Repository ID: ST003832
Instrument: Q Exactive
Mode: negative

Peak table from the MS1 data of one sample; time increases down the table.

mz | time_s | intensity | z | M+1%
319.031 | 655 | 3.9e4 | - | -
465.090 | 657 | 1.3e5 | - | -
303.036 | 657 | 6.8e4 | - | -
507.044 | 657 | 5.4e4 | - | -
348.027 | 657 | 3.3e5 | - | -
188.982 | 657 | 1.3e5 | - | -
389.018 | 657 | 5.5e4 | - | -
393.038 | 657 | 4.8e4 | - | -
625.938 | 657 | 4.0e4 | - | -
424.042 | 658 | 1.6e5 | - | -
625.951 | 658 | 5.8e4 | - | -
321.047 | 659 | 3.7e5 | 1 | 14
537.055 | 659 | 1.1e5 | - | -
408.032 | 659 | 1.1e5 | 1 | 29
326.974 | 659 | 9.9e4 | - | -
146.994 | 659 | 8.8e4 | - | -
404.029 | 659 | 8.0e4 | - | -
170.994 | 659 | 7.2e4 | - | -
328.938 | 659 | 6.0e4 | - | -
101.061 | 659 | 5.4e4 | - | -
185.082 | 659 | 5.4e4 | - | -
382.993 | 659 | 5.4e4 | - | -
407.009 | 659 | 5.0e4 | - | -
426.983 | 660 | 8.5e4 | - | -
78.959 | 660 | 3.5e5 | - | -
517.971 | 660 | 1.2e5 | - | -
424.054 | 660 | 9.8e4 | - | -
539.070 | 660 | 7.0e4 | - | -
239.004 | 660 | 5.6e4 | - | -
182.059 | 660 | 5.5e4 | - | -
536.058 | 660 | 4.7e4 | - | -
325.042 | 660 | 4.4e4 | - | -
517.475 | 660 | 4.4e4 | - | -
350.074 | 660 | 4.1e4 | - | -
497.056 | 662 | 1.6e5 | 1 | 21
587.981 | 662 | 1.1e5 | 1 | 23
603.967 | 662 | 5.5e4 | - | -
610.074 | 662 | 5.2e4 | - | -
543.937 | 662 | 4.4e4 | - | -
546.970 | 662 | 3.9e4 | - | -
528.960 | 663 | 4.6e5 | - | -
90.028 | 663 | 6.5e4 | - | -
561.911 | 663 | 4.1e4 | - | -
154.999 | 665 | 2.7e5 | - | -
439.055 | 665 | 2.1e5 | - | -
158.925 | 665 | 1.8e5 | - | -
265.471 | 665 | 1.0e5 | - | -
161.026 | 665 | 8.9e4 | - | -
307.036 | 665 | 8.4e4 | - | -
81.046 | 665 | 8.3e4 | - | -
423.271 | 665 | 7.9e4 | - | -
833.962 | 665 | 7.8e4 | - | -
421.797 | 665 | 7.5e4 | - | -
230.987 | 665 | 6.1e4 | - | -
440.999 | 665 | 5.6e4 | - | -
453.071 | 665 | 5.4e4 | - | -
422.251 | 665 | 5.1e4 | - | -
307.027 | 665 | 5.0e4 | - | -
423.793 | 665 | 4.8e4 | - | -
244.971 | 665 | 3.8e4 | - | -
367.487 | 666 | 3.1e5 | - | -
509.988 | 666 | 1.6e5 | - | -
536.959 | 666 | 1.6e5 | - | -
437.007 | 666 | 1.4e5 | - | -
210.023 | 666 | 1.1e5 | - | -
421.044 | 666 | 1.1e5 | - | -
422.261 | 666 | 8.1e4 | - | -
438.059 | 666 | 6.3e4 | - | -
246.019 | 666 | 5.5e4 | - | -
422.005 | 667 | 1.1e5 | - | -
424.003 | 667 | 7.7e4 | - | -
135.021 | 668 | 4.1e5 | - | -
207.093 | 668 | 3.0e5 | - | -
134.047 | 668 | 2.7e5 | - | -
89.006 | 668 | 2.1e5 | - | -
530.955 | 668 | 1.9e5 | - | -
424.056 | 668 | 1.9e5 | - | -
392.904 | 668 | 1.8e5 | - | -
545.969 | 668 | 1.6e5 | - | -
264.974 | 668 | 1.2e5 | - | -
427.030 | 668 | 1.1e5 | - | -
439.023 | 668 | 9.4e4 | - | -
244.962 | 668 | 9.1e4 | - | -
282.519 | 668 | 9.0e4 | - | -
547.964 | 668 | 8.5e4 | - | -
90.972 | 668 | 7.4e4 | - | -
535.038 | 668 | 6.4e4 | - | -
81.779 | 668 | 6.1e4 | - | -
368.484 | 669 | 1.0e5 | - | -
505.951 | 669 | 5.7e4 | - | -
506.020 | 669 | 4.3e4 | - | -
508.986 | 669 | 4.6e5 | - | -
72.993 | 669 | 3.8e5 | - | -
74.001 | 669 | 2.2e5 | - | -
228.984 | 669 | 1.7e5 | - | -
531.950 | 669 | 1.1e5 | - | -
516.975 | 669 | 1.0e5 | - | -
280.984 | 669 | 8.4e4 | - | -
558.914 | 669 | 8.4e4 | - | -
452.983 | 669 | 7.9e4 | - | -
367.988 | 669 | 7.3e4 | - | -
423.265 | 670 | 8.4e4 | - | -
737.981 | 670 | 4.8e5 | - | -
105.758 | 670 | 3.1e5 | - | -
417.043 | 670 | 2.4e5 | - | -
218.024 | 670 | 1.9e5 | - | -
278.057 | 670 | 1.8e5 | - | -
713.506 | 670 | 1.7e5 | - | -
101.004 | 670 | 1.2e5 | - | -
78.958 | 670 | 1.2e5 | - | -
261.026 | 670 | 1.1e5 | - | -
438.009 | 670 | 9.5e4 | - | -
289.116 | 670 | 7.7e4 | - | -
280.057 | 670 | 6.4e4 | - | -
423.256 | 672 | 3.9e5 | - | -
290.008 | 672 | 1.7e5 | - | -
161.026 | 672 | 1.6e5 | - | -
422.255 | 672 | 9.4e4 | - | -
421.804 | 672 | 8.7e4 | - | -
402.996 | 673 | 3.4e5 | - | -
422.799 | 673 | 2.6e5 | - | -
306.052 | 673 | 1.9e5 | - | -
567.052 | 673 | 1.7e5 | - | -
185.010 | 673 | 1.5e5 | - | -
321.048 | 673 | 1.2e5 | - | -
366.999 | 673 | 8.9e4 | - | -
422.066 | 673 | 8.6e4 | - | -
403.993 | 675 | 2.4e5 | - | -
422.777 | 675 | 9.2e4 | - | -
135.041 | 675 | 1.7e5 | - | -
452.994 | 675 | 1.6e5 | - | -
227.202 | 675 | 1.3e5 | - | -
130.051 | 675 | 1.2e5 | - | -
453.071 | 675 | 9.0e4 | - | -
363.049 | 675 | 7.5e4 | - | -
87.009 | 676 | 4.8e5 | - | -
176.021 | 676 | 4.0e5 | - | -
422.803 | 676 | 9.7e4 | - | -
279.043 | 676 | 7.9e4 | - | -
308.979 | 676 | 7.5e4 | - | -
598.104 | 676 | 6.2e4 | - | -
246.019 | 676 | 5.6e4 | - | -
378.038 | 678 | 5.0e5 | - | -
282.021 | 678 | 6.7e4 | - | -
135.046 | 678 | 3.4e5 | - | -
423.251 | 678 | 2.9e5 | - | -
319.044 | 678 | 2.9e5 | 1 | 6
527.066 | 678 | 2.1e5 | - | -
237.125 | 678 | 9.6e4 | - | -
408.033 | 678 | 9.2e4 | - | -
423.266 | 678 | 8.5e4 | - | -
134.996 | 678 | 7.8e4 | - | -
392.028 | 678 | 6.8e4 | - | -
233.031 | 678 | 5.9e4 | - | -
377.015 | 678 | 5.1e4 | - | -
264.161 | 678 | 4.2e4 | - | -
380.065 | 679 | 3.1e5 | - | -
104.035 | 679 | 3.0e5 | - | -
422.788 | 679 | 2.9e5 | - | -
362.042 | 679 | 2.4e5 | - | -
362.052 | 679 | 1.4e5 | - | -
161.046 | 679 | 9.3e4 | - | -
230.987 | 679 | 7.8e4 | - | -
501.000 | 679 | 5.2e4 | - | -
422.795 | 681 | 2.5e5 | - | -
111.020 | 681 | 1.3e5 | - | -
549.047 | 681 | 8.4e4 | - | -
379.068 | 681 | 7.3e4 | - | -
129.092 | 681 | 6.0e4 | - | -
277.057 | 681 | 5.9e4 | - | -
516.960 | 681 | 5.2e4 | - | -
365.044 | 681 | 5.0e4 | - | -
536.069 | 681 | 4.4e4 | - | -
334.068 | 681 | 4.3e4 | - | -
241.012 | 682 | 3.7e5 | - | -
207.094 | 682 | 1.3e5 | - | -
359.074 | 682 | 7.7e4 | - | -
96.009 | 682 | 5.8e4 | - | -
309.993 | 682 | 5.7e4 | - | -
267.036 | 682 | 4.4e4 | - | -
445.064 | 682 | 4.2e4 | - | -
429.088 | 684 | 1.3e5 | - | -
135.048 | 684 | 1.1e5 | - | -
449.034 | 684 | 1.1e5 | - | -
96.978 | 684 | 1.1e5 | - | -
742.072 | 684 | 8.2e4 | - | -
391.045 | 684 | 6.3e4 | - | -
556.980 | 684 | 6.0e4 | - | -
381.069 | 684 | 4.8e4 | - | -
158.010 | 685 | 5.1e5 | - | -
88.041 | 685 | 4.2e5 | - | -
114.020 | 685 | 3.2e5 | - | -
425.081 | 685 | 2.1e5 | - | -
72.993 | 685 | 1.6e5 | - | -
98.967 | 685 | 1.4e5 | - | -
405.041 | 685 | 1.3e5 | - | -
84.009 | 685 | 1.1e5 | - | -
158.023 | 685 | 9.7e4 | - | -
259.023 | 685 | 9.6e4 | - | -
116.983 | 685 | 9.5e4 | - | -
81.046 | 685 | 9.5e4 | - | -
100.041 | 685 | 8.3e4 | - | -
385.009 | 685 | 7.2e4 | - | -
157.026 | 685 | 7.2e4 | - | -
334.053 | 685 | 5.7e4 | - | -
349.055 | 685 | 4.9e4 | - | -
558.943 | 685 | 4.5e4 | - | -
389.017 | 685 | 4.2e4 | - | -
281.052 | 685 | 4.0e4 | - | -
280.984 | 685 | 3.9e4 | - | -
121.030 | 687 | 3.2e5 | - | -
423.259 | 687 | 2.3e5 | - | -
80.965 | 687 | 1.8e5 | - | -
188.982 | 687 | 1.5e5 | - | -
154.012 | 687 | 9.9e4 | - | -
101.005 | 687 | 9.4e4 | - | -
326.974 | 687 | 8.7e4 | - | -
465.090 | 687 | 7.7e4 | - | -
422.777 | 687 | 5.9e4 | - | -
423.087 | 687 | 5.7e4 | - | -
230.987 | 687 | 5.2e4 | - | -
390.956 | 687 | 5.2e4 | - | -
239.061 | 687 | 4.3e4 | - | -
344.980 | 687 | 4.1e4 | - | -
432.092 | 688 | 6.6e4 | - | -
135.038 | 688 | 3.6e5 | - | -
422.977 | 688 | 8.7e4 | - | -
280.057 | 688 | 6.7e4 | - | -
460.005 | 688 | 5.9e4 | - | -
277.145 | 688 | 5.8e4 | - | -
557.081 | 688 | 5.5e4 | - | -
174.041 | 688 | 4.5e4 | - | -
198.016 | 688 | 4.3e4 | - | -
394.978 | 688 | 4.2e4 | - | -
373.020 | 688 | 4.2e4 | - | -
184.986 | 690 | 1.4e5 | - | -
239.141 | 690 | 3.8e4 | - | -
438.023 | 691 | 2.7e5 | - | -
341.074 | 691 | 1.7e5 | 1 | 22
72.993 | 691 | 1.3e5 | - | -
199.171 | 691 | 1.2e5 | - | -
533.088 | 691 | 1.1e5 | - | -
112.999 | 691 | 8.3e4 | - | -
256.237 | 691 | 7.1e4 | - | -
130.088 | 691 | 6.3e4 | - | -
304.983 | 691 | 5.8e4 | - | -
353.043 | 691 | 5.8e4 | - | -
230.000 | 691 | 4.8e4 | - | -
205.160 | 691 | 4.5e4 | - | -
90.028 | 691 | 4.4e4 | - | -
71.014 | 693 | 3.4e5 | - | -
134.986 | 693 | 1.8e5 | - | -
422.802 | 693 | 1.2e5 | - | -
403.009 | 693 | 9.4e4 | - | -
145.051 | 693 | 8.6e4 | - | -
511.106 | 693 | 8.3e4 | 1 | 29
470.061 | 693 | 6.9e4 | - | -
220.179 | 693 | 5.9e4 | - | -
275.089 | 693 | 5.7e4 | - | -
438.996 | 693 | 5.5e4 | - | -
127.040 | 693 | 4.9e4 | - | -
264.161 | 693 | 3.8e4 | - | -
285.073 | 694 | 1.9e5 | - | -
112.988 | 694 | 4.2e5 | - | -
689.010 | 694 | 8.9e4 | - | -
149.046 | 694 | 7.8e4 | - | -
206.937 | 694 | 6.3e4 | - | -
114.056 | 694 | 5.7e4 | - | -
206.031 | 694 | 4.6e4 | - | -
337.012 | 695 | 4.5e4 | - | -
350.042 | 696 | 3.9e5 | - | -
334.011 | 696 | 3.8e5 | - | -
459.002 | 696 | 3.3e5 | - | -
135.038 | 696 | 2.2e5 | - | -
310.989 | 696 | 1.3e5 | - | -
402.012 | 696 | 7.9e4 | - | -
404.006 | 696 | 7.0e4 | - | -
112.012 | 696 | 6.7e4 | - | -
154.015 | 696 | 5.6e4 | - | -
109.041 | 696 | 5.3e4 | - | -
159.067 | 696 | 4.7e4 | - | -
280.983 | 696 | 4.6e4 | - | -
140.035 | 696 | 4.5e4 | - | -
326.962 | 696 | 4.3e4 | - | -
645.043 | 696 | 3.8e4 | - | -
135.038 | 697 | 1.8e5 | - | -
437.008 | 697 | 1.0e5 | - | -
135.014 | 697 | 8.1e4 | - | -
233.031 | 697 | 5.6e4 | - | -
441.070 | 697 | 4.9e4 | - | -
245.031 | 697 | 4.5e4 | - | -
373.021 | 697 | 4.1e4 | - | -
667.027 | 699 | 2.7e5 | - | -
293.050 | 699 | 2.1e5 | - | -
336.011 | 699 | 1.7e5 | - | -
352.042 | 699 | 1.5e5 | - | -
171.140 | 699 | 1.1e5 | - | -
143.072 | 699 | 9.3e4 | - | -
534.996 | 699 | 8.2e4 | - | -
683.000 | 699 | 6.7e4 | - | -
244.971 | 699 | 6.2e4 | - | -
263.977 | 699 | 5.7e4 | - | -
387.016 | 699 | 5.3e4 | - | -
185.155 | 699 | 4.7e4 | - | -
421.990 | 699 | 3.8e4 | - | -
72.993 | 700 | 1.2e5 | - | -
161.046 | 700 | 9.0e4 | - | -
134.048 | 700 | 8.5e4 | - | -
423.260 | 700 | 8.2e4 | - | -
171.103 | 700 | 8.0e4 | - | -
149.010 | 700 | 7.0e4 | - | -
263.022 | 700 | 6.8e4 | - | -
424.056 | 700 | 6.1e4 | - | -
152.036 | 700 | 5.8e4 | - | -
122.025 | 700 | 5.5e4 | - | -
235.171 | 700 | 4.5e4 | - | -
102.056 | 700 | 4.4e4 | - | -
558.943 | 700 | 4.1e4 | - | -
104.035 | 700 | 4.0e4 | - | -
474.976 | 701 | 5.4e4 | - | -
422.977 | 701 | 4.4e4 | - | -
365.035 | 702 | 2.2e5 | - | -
185.112 | 702 | 7.9e4 | - | -
259.023 | 702 | 6.5e4 | - | -
668.029 | 702 | 5.2e4 | - | -
348.058 | 702 | 4.7e4 | - | -
381.010 | 702 | 4.4e4 | - | -
303.036 | 702 | 3.8e4 | - | -
424.015 | 703 | 5.3e4 | - | -
157.012 | 703 | 3.5e5 | - | -
334.047 | 703 | 1.1e5 | - | -
445.005 | 703 | 9.5e4 | - | -
135.045 | 703 | 7.9e4 | - | -
423.245 | 703 | 7.8e4 | - | -
157.087 | 703 | 7.3e4 | - | -
123.056 | 703 | 6.0e4 | - | -
205.160 | 703 | 5.5e4 | - | -
154.088 | 703 | 4.4e4 | - | -
194.997 | 703 | 3.9e4 | - | -
675.014 | 703 | 3.9e4 | - | -
335.043 | 704 | 3.9e5 | - | -
239.004 | 704 | 1.2e5 | - | -
254.989 | 704 | 4.4e4 | - | -
338.067 | 705 | 4.0e5 | 1 | 16
365.022 | 705 | 8.2e4 | - | -
135.040 | 705 | 8.0e4 | - | -
318.047 | 705 | 6.9e4 | - | -
406.045 | 705 | 4.8e4 | - | -
364.053 | 705 | 4.7e4 | - | -
301.035 | 705 | 4.4e4 | - | -
563.036 | 705 | 4.1e4 | - | -
395.029 | 706 | 1.3e5 | 1 | 17
483.044 | 706 | 1.2e5 | - | -
404.029 | 706 | 1.1e5 | - | -
336.047 | 706 | 7.3e4 | - | -
137.025 | 706 | 6.2e4 | - | -
422.058 | 706 | 5.2e4 | - | -
568.073 | 706 | 4.5e4 | - | -
480.984 | 706 | 4.1e4 | - | -
206.989 | 706 | 3.9e4 | - | -
168.982 | 708 | 2.3e5 | - | -
390.037 | 708 | 1.2e5 | - | -
228.985 | 708 | 4.8e4 | - | -
426.070 | 709 | 8.8e4 | - | -
291.088 | 709 | 6.8e4 | - | -
158.083 | 709 | 5.9e4 | - | -
134.986 | 709 | 5.8e4 | - | -
82.030 | 709 | 5.3e4 | - | -
144.067 | 709 | 5.2e4 | - | -
353.054 | 711 | 7.1e4 | - | -
121.041 | 711 | 4.1e4 | - | -
345.059 | 711 | 3.9e4 | - | -
424.042 | 712 | 4.4e5 | - | -
267.036 | 712 | 5.2e5 | 1 | 10
71.014 | 712 | 2.8e5 | - | -
439.035 | 712 | 1.4e5 | 1 | 11
116.035 | 712 | 8.8e4 | - | -
440.999 | 712 | 8.5e4 | 1 | 13
78.959 | 712 | 7.7e4 | - | -
417.054 | 714 | 7.2e4 | - | -
179.020 | 714 | 5.0e4 | - | -
235.027 | 714 | 4.8e4 | - | -
193.036 | 714 | 4.4e4 | - | -
427.055 | 715 | 1.4e5 | - | -
408.060 | 715 | 4.6e4 | - | -
312.008 | 715 | 2.1e5 | - | -
337.042 | 715 | 1.3e5 | 1 | 13
393.049 | 715 | 1.2e5 | 1 | 15
126.020 | 715 | 6.6e4 | - | -
819.172 | 715 | 6.1e4 | - | -
102.020 | 715 | 5.3e4 | - | -
135.074 | 715 | 4.9e4 | - | -
306.000 | 715 | 4.7e4 | 1 | 35
416.944 | 715 | 4.4e4 | - | -
863.137 | 715 | 4.4e4 | - | -
204.015 | 715 | 3.8e4 | - | -
841.157 | 717 | 1.9e5 | 1 | 32
100.988 | 717 | 1.3e5 | - | -
306.068 | 717 | 1.3e5 | 2 | 42
279.036 | 717 | 8.8e4 | - | -
